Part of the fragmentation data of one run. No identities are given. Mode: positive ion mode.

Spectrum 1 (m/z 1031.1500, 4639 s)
356.382 = 7
996.260 = 5
1013.127 = 29
1014.122 = 100

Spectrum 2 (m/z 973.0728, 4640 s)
300.288 = 6
338.337 = 2
338.940 = 3
356.418 = 3
393.079 = 2
435.830 = 2
466.065 = 3
561.707 = 3
565.503 = 2
576.511 = 2
577.168 = 2
577.813 = 3
590.688 = 2
604.814 = 2
609.030 = 3
618.989 = 3
629.141 = 2
673.606 = 3
676.696 = 2
716.828 = 4
748.823 = 3
826.922 = 2
852.139 = 2
899.017 = 3
901.183 = 2
910.020 = 2
927.226 = 2
935.047 = 2
936.949 = 2
939.142 = 9
942.178 = 3
947.102 = 3
954.409 = 3
955.238 = 19
956.187 = 36
973.079 = 100

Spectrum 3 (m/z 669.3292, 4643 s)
277.287 = 5
295.253 = 63
340.005 = 21
552.596 = 25
650.841 = 11
652.161 = 100

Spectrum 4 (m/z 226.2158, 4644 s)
59.031 = 5
72.102 = 42
86.123 = 30
125.029 = 5
141.115 = 35
151.200 = 9
152.195 = 38
168.095 = 13
180.208 = 100
181.192 = 14
185.082 = 17
186.168 = 9
191.129 = 8
194.213 = 27
208.247 = 78
209.199 = 58

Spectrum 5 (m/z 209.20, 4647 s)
149.061 = 100
167.043 = 51
191.067 = 73

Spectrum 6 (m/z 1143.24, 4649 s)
259.192 = 8
279.261 = 6
283.152 = 11
356.379 = 8
394.736 = 11
524.328 = 9
539.730 = 9
551.539 = 8
757.150 = 6
799.142 = 7
860.776 = 8
884.012 = 10
887.625 = 13
891.659 = 9
893.783 = 8
901.990 = 7
912.011 = 9
1017.099 = 7
1030.204 = 9
1055.100 = 6
1067.319 = 13
1080.708 = 12
1082.081 = 6
1083.711 = 8
1087.190 = 19
1088.140 = 13
1088.750 = 9
1090.393 = 24
1095.458 = 6
1102.332 = 9
1108.013 = 34
1114.223 = 8
1115.075 = 7
1125.302 = 100
1126.281 = 42
1141.067 = 7

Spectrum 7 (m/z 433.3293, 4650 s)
99.110 = 19
127.114 = 70
141.186 = 75
149.151 = 22
167.010 = 4
275.134 = 100
288.221 = 7
289.232 = 98
293.137 = 33
307.195 = 22
320.959 = 5
322.952 = 4
375.086 = 4
415.495 = 12
416.345 = 7

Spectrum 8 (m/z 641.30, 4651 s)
267.277 = 45
339.996 = 18
622.671 = 6
623.521 = 31
624.315 = 100
632.499 = 4

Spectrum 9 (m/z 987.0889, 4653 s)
659.611 = 9
687.762 = 5
927.039 = 4
941.267 = 4
969.113 = 46
970.127 = 100

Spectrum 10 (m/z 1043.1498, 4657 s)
225.163 = 5
370.413 = 6
687.758 = 7
715.763 = 5
818.053 = 5
983.238 = 5
985.357 = 8
1001.015 = 5
1006.151 = 8
1007.413 = 7
1008.283 = 19
1023.924 = 4
1025.180 = 73
1026.218 = 100

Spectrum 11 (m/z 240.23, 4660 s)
72.059 = 37
136.016 = 16
137.047 = 17
152.189 = 15
165.187 = 4
180.223 = 100
181.177 = 74
182.058 = 93
194.206 = 58
196.189 = 5
207.219 = 43
208.196 = 11
212.218 = 5
213.253 = 6
222.279 = 55
223.271 = 23
224.177 = 9

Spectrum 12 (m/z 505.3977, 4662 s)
211.194 = 16
235.252 = 25
238.231 = 10
253.082 = 39
263.257 = 15
276.280 = 20
277.258 = 15
283.154 = 28
293.309 = 25
295.224 = 35
300.107 = 21
319.760 = 16
349.171 = 12
351.406 = 28
352.165 = 19
366.817 = 10
375.281 = 12
379.431 = 18
403.340 = 10
418.335 = 19
419.430 = 14
429.319 = 13
435.374 = 11
438.255 = 10
445.428 = 12
447.303 = 18
459.318 = 34
460.327 = 13
469.431 = 12
470.430 = 10
473.565 = 12
478.675 = 29
487.464 = 100
488.566 = 38
489.516 = 27
497.023 = 42

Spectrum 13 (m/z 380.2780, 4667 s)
83.045 = 5
84.938 = 6
101.073 = 11
135.070 = 6
170.174 = 5
172.974 = 9
195.210 = 10
202.133 = 6
211.241 = 7
245.944 = 8
257.288 = 12
268.170 = 23
269.250 = 11
272.275 = 7
280.283 = 16
283.211 = 5
288.346 = 7
293.167 = 20
294.172 = 18
295.325 = 8
303.338 = 11
307.293 = 15
316.753 = 16
320.321 = 9
321.399 = 5
323.974 = 12
325.169 = 11
332.267 = 9
336.254 = 12
337.309 = 5
338.381 = 54
346.864 = 5
362.399 = 100
363.280 = 86
364.673 = 9
368.278 = 18

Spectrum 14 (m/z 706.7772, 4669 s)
282.329 = 38
296.314 = 7
338.387 = 64
339.401 = 9
510.684 = 6
538.656 = 10
548.652 = 19
576.724 = 100
577.686 = 27
578.713 = 23
579.805 = 5
594.690 = 24
595.728 = 4
618.770 = 5
662.788 = 6

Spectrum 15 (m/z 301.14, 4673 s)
133.126 = 2
213.867 = 2
240.231 = 16
276.818 = 3
277.822 = 4
282.314 = 30
283.318 = 10
301.140 = 100

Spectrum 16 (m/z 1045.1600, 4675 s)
245.168 = 6
311.208 = 8
324.360 = 6
343.100 = 6
356.360 = 13
408.432 = 6
473.824 = 6
494.500 = 5
528.637 = 5
532.784 = 5
541.750 = 4
586.544 = 5
595.752 = 5
630.744 = 6
636.919 = 5
645.598 = 4
665.593 = 5
676.928 = 5
792.134 = 8
857.300 = 7
860.569 = 5
921.034 = 6
927.598 = 13
946.142 = 4
948.059 = 12
956.888 = 7
966.867 = 7
970.203 = 6
989.736 = 10
1006.293 = 4
1009.241 = 10
1027.082 = 56
1028.200 = 100

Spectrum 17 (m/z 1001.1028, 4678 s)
966.170 = 19
969.301 = 5
983.169 = 57
984.159 = 100
984.989 = 5

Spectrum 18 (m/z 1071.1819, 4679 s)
1034.847 = 5
1035.628 = 4
1036.326 = 5
1052.889 = 25
1054.150 = 100

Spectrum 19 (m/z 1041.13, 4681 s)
943.051 = 15
965.004 = 5
1005.290 = 12
1006.099 = 23
1023.175 = 46
1024.134 = 100

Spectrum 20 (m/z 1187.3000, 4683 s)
1131.211 = 4
1132.227 = 11
1134.277 = 6
1138.431 = 7
1151.318 = 11
1152.299 = 5
1169.232 = 82
1169.994 = 15
1187.283 = 100

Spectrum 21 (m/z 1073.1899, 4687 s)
356.424 = 9
1038.111 = 5
1053.745 = 7
1054.955 = 12
1056.155 = 100
1073.182 = 66

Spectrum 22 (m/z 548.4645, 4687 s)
135.875 = 14
158.020 = 11
177.943 = 13
236.945 = 16
264.265 = 15
416.163 = 12
426.938 = 16
454.865 = 12
478.343 = 14
490.332 = 100
511.984 = 14
538.628 = 12

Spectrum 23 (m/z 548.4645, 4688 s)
179.162 = 5
180.019 = 7
275.270 = 13
282.324 = 12
284.168 = 6
305.209 = 8
311.112 = 19
335.288 = 5
351.122 = 12
352.118 = 8
360.284 = 7
365.271 = 8
380.101 = 11
386.308 = 5
394.708 = 9
399.050 = 8
408.138 = 8
410.354 = 7
431.241 = 5
442.156 = 7
464.553 = 16
488.463 = 16
489.511 = 29
490.546 = 85
491.534 = 18
505.681 = 8
506.436 = 10
507.137 = 6
513.129 = 10
518.322 = 11
520.688 = 7
529.133 = 5
530.563 = 100
531.455 = 47
532.386 = 25
539.453 = 8

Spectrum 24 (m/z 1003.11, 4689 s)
323.286 = 7
338.655 = 9
367.439 = 5
393.251 = 6
396.302 = 5
518.402 = 6
523.537 = 6
536.268 = 16
580.689 = 8
593.035 = 6
593.701 = 7
597.015 = 6
616.143 = 4
652.880 = 8
703.718 = 5
706.496 = 11
720.199 = 7
775.687 = 16
783.956 = 10
794.957 = 6
809.842 = 5
818.422 = 7
841.968 = 6
871.883 = 5
885.800 = 5
893.347 = 9
901.965 = 5
929.660 = 5
942.976 = 10
947.230 = 6
957.148 = 4
961.636 = 7
969.226 = 9
985.011 = 73
986.115 = 100

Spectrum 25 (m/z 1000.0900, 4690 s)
340.215 = 4
518.624 = 4
716.943 = 6
730.702 = 7
841.108 = 6
916.608 = 4
940.137 = 6
964.193 = 7
965.259 = 24
982.368 = 28
983.333 = 100

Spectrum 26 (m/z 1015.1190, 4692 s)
230.211 = 4
361.235 = 5
525.595 = 5
566.682 = 8
575.059 = 4
594.532 = 12
596.368 = 5
608.726 = 11
631.677 = 6
647.933 = 5
659.814 = 8
661.793 = 14
687.868 = 13
691.388 = 6
713.897 = 4
715.968 = 6
717.264 = 13
761.203 = 4
763.282 = 5
777.123 = 4
793.597 = 5
803.524 = 8
804.807 = 4
854.027 = 5
857.333 = 5
869.028 = 6
917.181 = 5
927.371 = 5
958.957 = 7
977.198 = 5
980.162 = 8
985.278 = 10
997.325 = 20
998.190 = 100

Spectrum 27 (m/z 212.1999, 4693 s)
72.086 = 100
123.163 = 18
128.111 = 7
138.160 = 44
140.134 = 18
141.173 = 70
142.096 = 8
148.113 = 6
150.193 = 11
153.171 = 6
155.188 = 38
164.192 = 6
166.215 = 83
169.155 = 9
170.204 = 11
171.007 = 16
176.172 = 5
177.182 = 6
180.208 = 25
185.111 = 5
189.127 = 11
194.129 = 50
195.198 = 38

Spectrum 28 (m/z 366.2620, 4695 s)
88.107 = 4
145.141 = 4
198.182 = 7
208.017 = 5
210.182 = 10
212.269 = 7
275.060 = 6
278.103 = 6
292.193 = 5
308.298 = 37
309.120 = 100
313.329 = 4
321.671 = 5
322.384 = 14
324.358 = 9
326.045 = 6
332.361 = 4
338.404 = 9
340.019 = 69
348.367 = 36
349.302 = 64

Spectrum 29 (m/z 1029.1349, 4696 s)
969.030 = 4
1011.129 = 31
1012.199 = 100

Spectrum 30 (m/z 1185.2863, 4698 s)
401.176 = 7
429.370 = 6
531.625 = 6
602.524 = 7
623.581 = 6
691.857 = 8
713.964 = 5
722.805 = 6
735.814 = 6
738.131 = 6
805.791 = 6
829.881 = 7
845.882 = 6
862.123 = 5
877.302 = 7
886.877 = 6
905.051 = 6
905.793 = 8
940.214 = 6
1012.909 = 7
1016.154 = 7
1023.249 = 6
1031.127 = 7
1039.053 = 5
1054.559 = 5
1124.634 = 5
1129.460 = 23
1132.420 = 5
1137.382 = 7
1144.316 = 5
1147.450 = 6
1149.506 = 7
1150.594 = 12
1155.471 = 7
1167.342 = 53
1168.408 = 100

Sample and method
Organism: Homo sapiens
Acquired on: LTQ Orbitrap Velos
Study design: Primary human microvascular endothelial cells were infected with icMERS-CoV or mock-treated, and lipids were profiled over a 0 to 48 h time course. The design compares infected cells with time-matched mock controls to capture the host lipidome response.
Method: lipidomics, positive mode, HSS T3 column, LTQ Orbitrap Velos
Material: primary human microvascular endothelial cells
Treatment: mock infection
Extract: MPLEx chloroform phase (lipids)
Time: 12 h
Study: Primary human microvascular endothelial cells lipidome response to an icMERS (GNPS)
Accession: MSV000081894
